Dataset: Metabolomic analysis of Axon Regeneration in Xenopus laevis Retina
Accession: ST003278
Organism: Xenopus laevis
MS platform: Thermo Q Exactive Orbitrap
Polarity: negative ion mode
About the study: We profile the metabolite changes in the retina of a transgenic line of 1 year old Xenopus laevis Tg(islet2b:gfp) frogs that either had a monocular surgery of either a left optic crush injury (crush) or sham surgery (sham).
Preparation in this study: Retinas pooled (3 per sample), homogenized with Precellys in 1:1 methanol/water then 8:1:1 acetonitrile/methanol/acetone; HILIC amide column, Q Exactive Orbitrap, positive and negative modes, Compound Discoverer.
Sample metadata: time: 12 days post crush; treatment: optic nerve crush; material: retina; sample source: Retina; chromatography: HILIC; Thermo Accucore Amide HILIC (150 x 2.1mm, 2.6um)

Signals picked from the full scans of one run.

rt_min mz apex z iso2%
1.93 171.8300 1.4e4 - -
1.93 92.9736 1.4e4 - -
1.93 293.1764 1.4e4 - -
1.93 210.9495 1.3e4 - -
1.93 245.9474 1.2e4 - -
1.93 131.0702 1.2e4 - -
1.93 187.0970 1.2e4 - -
1.93 218.1297 1.2e4 - -
1.93 321.1029 1.1e4 - -
1.93 143.0340 1.1e4 - -
1.93 223.0023 1.1e4 - -
1.98 87.7095 1.6e4 - -
2.00 87.7136 3.3e4 - -
2.00 287.1516 2.2e4 - -
2.00 87.7111 1.9e4 - -
2.00 157.0247 1.3e4 - -
2.02 173.0844 4.8e5 1 -
2.02 178.8798 4.8e5 - -
2.02 139.0010 4.5e5 - -
2.02 212.9789 4.4e5 1 -
2.02 421.2271 4.2e5 1 -
2.02 136.8610 4.0e5 - -
2.02 257.8193 3.9e5 - -
2.02 255.8222 3.8e5 - -
2.02 82.9706 3.6e5 - -
2.02 157.8703 3.4e5 - -
2.02 138.8592 3.3e5 - -
2.02 137.0082 3.2e5 - -
2.02 124.9233 3.0e5 - -
2.02 159.8687 2.8e5 - -
2.02 126.9213 2.8e5 - -
2.02 180.8780 2.7e5 - -
2.02 128.9586 2.5e5 - -
2.02 164.0041 2.4e5 - -
2.02 82.9529 2.4e5 - -
2.02 162.9816 2.4e5 - -
2.02 135.9700 2.4e5 - -
2.02 209.8335 2.3e5 - -
2.02 135.0749 2.2e5 - -
2.02 128.0165 2.1e5 - -
2.02 111.0189 2.1e5 - -
2.02 129.0547 2.0e5 1 -
2.02 191.0000 2.0e5 - -
2.02 80.9156 1.9e5 - -
2.02 362.1016 1.9e5 - -
2.02 218.8169 1.8e5 - -
2.02 246.1249 1.7e5 - -
2.02 220.8141 1.7e5 - -
2.02 386.0750 1.7e5 1 -
2.02 260.1407 1.6e5 - -
2.02 391.1893 1.6e5 1 -
2.02 78.9176 1.6e5 - -
2.02 146.9651 1.5e5 - -
2.02 232.1090 1.5e5 - -
2.02 206.0125 1.5e5 - -
2.02 68.9945 1.4e5 - -
2.02 142.8958 1.4e5 - -
2.02 259.0013 1.4e5 - -
2.02 256.0496 1.3e5 - -
2.02 298.9434 1.3e5 - -
2.02 259.8164 1.3e5 - -
2.02 381.1603 1.2e5 - -
2.02 231.0709 1.2e5 - -
2.02 378.1506 1.1e5 - -
2.02 158.9778 1.1e5 - -
2.02 105.9593 1.0e5 - -
2.02 328.1281 1.0e5 - -
2.02 345.1836 1.0e5 - -
2.02 300.0968 9.9e4 - -
2.02 161.8416 9.9e4 - -
2.02 119.9459 9.4e4 - -
2.02 117.0183 9.3e4 - -
2.02 138.0047 9.0e4 - -
2.02 115.0390 8.9e4 - -
2.02 102.9556 8.9e4 - -
2.02 325.1846 8.5e4 - -
2.02 219.0905 8.1e4 - -
2.02 116.9274 8.1e4 - -
2.02 336.0781 8.0e4 - -
2.02 168.9888 7.9e4 - -
2.02 194.9882 7.8e4 - -
2.02 264.1357 7.8e4 - -
2.02 156.9957 7.5e4 - -
2.02 228.9940 7.5e4 - -
2.02 160.0221 7.3e4 - -
2.02 144.8940 7.1e4 - -
2.02 202.1081 7.1e4 - -
2.02 178.9767 7.0e4 - -
2.02 249.0993 6.9e4 - -
2.02 75.0075 6.4e4 - -
2.02 115.0026 6.3e4 - -
2.02 88.0028 6.2e4 - -
2.02 277.1308 6.2e4 - -
2.02 314.1125 6.2e4 - -
2.02 250.1117 6.1e4 - -
2.02 305.9634 5.7e4 - -
2.02 190.9570 5.4e4 - -
2.02 389.1206 5.2e4 - -
2.02 247.7497 5.1e4 - -
2.02 364.0986 5.1e4 - -
2.02 231.9315 5.1e4 - -
2.02 133.9907 5.0e4 - -
2.02 152.9246 5.0e4 - -
2.02 222.0801 4.8e4 - -
2.02 307.9609 4.8e4 - -
2.02 339.2002 4.7e4 - -
2.02 84.9499 4.6e4 - -
2.02 103.0137 4.5e4 - -
2.02 145.0498 4.4e4 - -
2.02 263.1152 4.3e4 - -
2.02 121.9430 4.3e4 - -
2.02 368.1216 4.2e4 - -
2.02 236.0960 4.1e4 - -
2.02 190.0036 3.9e4 - -
2.02 236.0806 3.9e4 - -
2.02 258.9849 3.7e4 - -
2.02 345.1030 3.7e4 - -
2.02 432.0970 3.7e4 - -
2.02 159.8444 3.6e4 - -
2.02 308.1715 3.5e4 - -
2.02 108.9345 3.5e4 - -
2.02 182.9879 3.3e4 - -
2.02 209.0039 3.1e4 - -
2.02 87.7181 3.0e4 - -
2.02 110.9747 3.0e4 - -
2.02 116.0342 2.6e4 - -
2.02 258.8193 2.5e4 - -
2.02 149.9932 2.4e4 - -
2.02 265.1481 2.4e4 - -
2.02 789.4204 2.2e4 - -
2.02 87.7152 2.2e4 - -
2.02 181.8368 2.2e4 - -
2.02 179.8414 2.2e4 - -
2.02 287.0887 2.0e4 - -
2.02 256.8221 2.0e4 - -
2.02 253.8269 1.9e4 - -
2.02 117.0196 1.9e4 - -
2.02 308.9982 1.7e4 - -
2.04 87.7141 2.1e4 - -
2.04 87.7191 1.7e4 - -
2.05 204.7912 4.4e5 - -
2.05 201.8213 4.1e5 - -
2.05 245.7525 4.0e5 - -
2.05 180.9725 3.9e5 - -
2.05 221.8003 3.0e5 - -
2.05 180.8991 3.0e5 - -
2.05 129.9748 2.9e5 - -
2.05 208.7862 2.6e5 - -
2.05 285.7079 2.4e5 - -
2.05 252.0143 2.4e5 - -
2.05 170.8702 2.3e5 - -
2.05 254.0123 2.3e5 - -
2.05 287.7055 2.1e5 - -
2.05 158.8460 2.0e5 - -
2.05 191.8547 2.0e5 - -
2.05 189.9311 2.0e5 - -
2.05 172.8672 1.6e5 - -
2.05 185.8652 1.3e5 - -
2.05 166.8325 1.0e5 - -
2.05 172.0927 1.0e5 - -
2.05 182.8962 9.4e4 - -
2.05 237.7651 8.8e4 - -
2.05 283.7100 8.8e4 - -
2.05 224.8268 8.6e4 - -
2.05 289.7031 8.0e4 - -
2.05 224.8034 7.7e4 - -
2.05 89.0232 7.2e4 - -
2.05 311.1691 5.9e4 - -
2.05 163.8387 5.6e4 - -
2.05 210.7834 5.2e4 - -
2.05 294.9824 3.9e4 - -
2.05 144.8927 3.7e4 - -
2.05 121.0033 3.2e4 - -
2.05 128.9320 3.2e4 - -
2.05 164.1015 3.1e4 - -
2.05 342.1197 3.1e4 - -
2.05 171.8703 2.2e4 - -
2.05 172.1004 2.0e4 - -
2.11 82.9706 2.3e5 - -
2.11 789.3987 2.3e4 - -
2.12 123.9009 4.4e5 - -
2.12 186.1030 4.3e5 1 -
2.12 214.8795 4.2e5 - -
2.12 220.7664 4.2e5 - -
2.12 182.8098 3.7e5 - -
2.12 146.9376 2.9e5 - -
2.12 199.8231 2.8e5 - -
2.12 189.9309 2.7e5 - -
2.12 170.8700 2.5e5 - -
2.12 157.8702 2.4e5 - -
2.12 180.8989 2.3e5 - -
2.12 173.0843 2.2e5 - -
2.12 125.8991 2.1e5 - -
2.12 235.9258 2.1e5 - -
2.12 159.8685 2.0e5 - -
2.12 227.7934 1.8e5 - -
2.12 138.8591 1.8e5 - -
2.12 233.8081 1.7e5 - -
2.12 180.8779 1.6e5 - -
2.12 172.8670 1.6e5 - -
2.12 203.8192 1.6e5 - -
2.12 118.0134 1.5e5 - -
2.12 231.8102 1.5e5 - -
2.12 216.8766 1.3e5 - -
2.12 246.8049 1.3e5 - -
2.12 244.8066 1.3e5 - -
2.12 125.8980 1.3e5 - -
2.12 191.8544 1.2e5 - -
2.12 197.8892 1.1e5 - -
2.12 169.8487 1.1e5 - -
2.12 142.8956 1.1e5 - -
2.12 386.0747 9.2e4 - -
2.12 594.3222 8.9e4 - -
2.12 167.8507 8.9e4 - -
2.12 188.9325 8.4e4 - -
2.12 336.8589 8.3e4 - -
2.12 135.9700 7.6e4 - -
2.12 391.1890 7.4e4 - -
2.12 121.9120 7.2e4 - -
2.12 260.1405 6.9e4 - -
2.12 182.8959 6.5e4 - -
2.12 136.9087 6.5e4 - -
2.12 146.9074 6.5e4 - -
2.12 165.9021 6.3e4 - -
2.12 231.9314 6.1e4 - -
2.12 305.9633 5.6e4 - -
2.12 179.9020 5.6e4 - -
2.12 307.9607 5.4e4 - -
2.12 290.7545 5.3e4 - -
2.12 246.1246 5.0e4 - -
2.12 336.0779 4.9e4 - -
2.12 127.8962 4.9e4 - -
2.12 201.1221 4.7e4 - -
2.12 145.9407 4.5e4 - -
2.12 191.9284 4.2e4 - -
2.12 144.8926 4.2e4 - -
2.12 241.8988 4.2e4 - -
2.12 358.6789 4.1e4 - -
2.12 248.8020 4.1e4 - -
2.12 292.7527 3.9e4 - -
2.12 276.7138 3.9e4 - -
2.12 152.9245 3.8e4 - -
2.12 325.1844 3.7e4 - -
2.12 278.7114 3.7e4 - -
2.12 258.8296 3.6e4 - -
2.12 216.8178 3.3e4 - -
2.12 167.9002 2.9e4 - -
2.12 225.8969 2.6e4 - -
2.12 107.9846 2.6e4 - -
2.12 230.7661 2.5e4 - -
2.12 171.8468 2.3e4 - -
2.12 356.6807 2.1e4 - -
2.12 498.7846 2.1e4 - -
2.12 186.8456 1.8e4 - -
2.12 174.8641 1.6e4 - -
2.14 311.6977 2.1e5 - -
2.14 313.6957 2.0e5 - -
2.14 421.2267 2.0e5 - -
2.14 315.6936 9.2e4 - -
2.14 309.6996 7.2e4 - -
2.14 232.1089 7.1e4 - -
2.14 328.1280 5.1e4 - -
2.14 381.1602 5.1e4 - -
2.14 259.0011 4.4e4 - -
2.14 228.9938 3.9e4 - -
2.14 188.8435 3.6e4 - -
2.14 298.9430 3.4e4 - -
2.14 312.7313 3.0e4 - -
2.14 288.7564 2.2e4 - -
2.14 250.1114 1.8e4 - -
2.25 208.7861 4.5e5 - -
2.25 173.0843 4.2e5 - -
2.25 126.9212 4.0e5 - -
2.25 226.7607 4.0e5 - -
2.25 136.8609 3.8e5 - -
2.25 157.8702 3.7e5 - -
2.25 124.9233 3.6e5 - -
2.25 203.8193 3.5e5 - -
2.25 255.8221 3.5e5 - -
2.25 257.8192 3.4e5 - -
2.25 252.0142 3.3e5 1 100
2.25 137.0081 3.0e5 - -
2.25 256.0495 2.7e5 - -
2.25 139.0009 2.5e5 - -
2.25 172.0833 2.4e5 - -
2.25 283.7100 2.4e5 - -
2.25 207.8363 2.4e5 - -
2.25 186.0013 2.2e5 - -
2.25 135.9700 2.0e5 - -
2.25 138.8591 1.8e5 - -
2.25 386.0749 1.7e5 - -
2.25 289.7029 1.7e5 - -
2.25 158.8459 1.5e5 - -
2.25 107.9927 1.5e5 - -
2.25 172.0922 1.3e5 - -
2.25 68.9944 1.3e5 - -
2.25 259.8163 1.3e5 - -
2.25 250.7389 1.2e5 - -
2.25 206.0124 1.2e5 - -
2.25 237.7649 1.1e5 - -
2.25 125.8992 1.1e5 - -
2.25 372.1302 1.1e5 - -
2.25 166.8324 1.1e5 - -
2.25 168.9886 1.1e5 - -
2.25 218.8169 1.0e5 - -
2.25 328.1282 9.4e4 - -
2.25 252.7366 9.1e4 - -
2.25 219.0903 9.1e4 - -
2.25 172.8671 8.3e4 - -
2.25 258.0466 8.1e4 - -
2.25 210.7831 7.7e4 - -
2.25 336.0780 7.4e4 - -
2.25 172.0643 7.4e4 - -
2.25 301.7693 7.4e4 - -
2.25 121.9120 7.3e4 - -
2.25 248.7409 6.7e4 - -
2.25 235.8053 6.6e4 - -
2.25 299.7718 6.3e4 - -
2.25 172.1473 6.0e4 - -
2.25 185.8651 5.9e4 - -
2.25 209.8334 5.9e4 - -
2.25 351.9110 5.6e4 - -
2.25 331.6555 5.4e4 - -
2.25 247.7494 5.2e4 - -
2.25 172.0812 5.1e4 - -
2.25 381.1604 5.0e4 - -
2.25 203.7986 5.0e4 - -
2.25 202.1080 5.0e4 - -
2.25 172.1114 5.0e4 - -
2.25 300.0968 4.8e4 - -
2.25 305.9634 4.8e4 - -
2.25 146.9074 4.7e4 - -
2.25 152.9246 4.7e4 - -
2.25 314.1125 4.6e4 - -
2.25 418.0810 4.5e4 - -
2.25 231.0708 4.5e4 - -
2.25 129.9748 4.3e4 - -
2.25 167.9003 4.3e4 - -
2.25 138.0046 4.2e4 - -
2.25 123.9102 4.1e4 - -
2.25 258.9848 4.0e4 - -
2.25 144.8939 3.9e4 - -
2.25 156.9956 3.8e4 - -
2.25 220.0999 3.8e4 - -
2.25 378.1503 3.8e4 - -
2.25 108.9344 3.6e4 - -
2.25 342.1199 3.6e4 - -
2.25 209.0039 3.5e4 - -
2.25 186.8456 3.4e4 - -
2.25 265.1481 3.2e4 - -
2.25 236.0958 3.2e4 - -
2.25 220.0974 2.5e4 - -
2.25 362.9700 2.4e4 - -
2.28 231.9314 6.1e4 - -
2.28 188.8435 3.6e4 - -
2.28 203.8171 2.8e4 - -
2.30 87.7157 4.9e4 - -
2.32 105.0180 1.2e5 - -
2.35 82.9529 4.3e5 - -
2.35 201.8211 3.1e5 - -
2.35 187.0969 4.8e4 - -
2.35 121.0131 4.7e4 - -
2.35 91.8758 4.7e4 - -
2.35 134.0462 4.0e4 - -
2.35 130.0135 3.2e4 - -
2.35 131.0703 3.0e4 - -
2.35 635.6681 2.3e4 - -
2.38 156.0554 1.0e5 - -
2.45 157.8714 4.5e5 - -
2.45 172.0831 3.0e5 - -
2.45 157.8698 3.0e5 - -
2.45 159.8685 2.2e5 - -
2.45 180.8778 1.8e5 - -
2.45 164.0039 1.3e5 - -
2.45 190.9997 1.2e5 - -
2.45 128.0164 9.1e4 - -
2.45 87.7208 7.3e4 - -
2.47 137.0233 8.5e4 - -
2.51 138.0186 6.0e4 - -
2.52 91.8759 1.6e5 - -
2.52 327.0237 1.2e5 - -
2.52 87.7142 1.1e5 - -
2.54 837.5267 2.0e5 - -
2.54 87.7150 1.1e5 - -
2.54 173.0811 9.1e4 - -
2.56 116.0341 2.3e5 - -
2.56 156.0556 2.3e5 - -
2.56 190.0536 1.8e5 - -
2.56 137.0444 1.1e5 - -
2.56 129.0181 9.8e4 - -
2.56 993.7740 8.6e4 - -
2.58 121.0283 1.1e5 - -
2.59 135.9699 1.5e5 - -
2.61 193.8149 2.5e5 - -
2.61 788.5238 8.8e4 - -
2.63 172.0831 4.3e5 - -
2.63 789.4609 2.2e5 - -
2.63 68.9944 2.1e5 - -
2.63 160.0219 1.9e5 - -
2.63 158.8462 1.1e5 - -
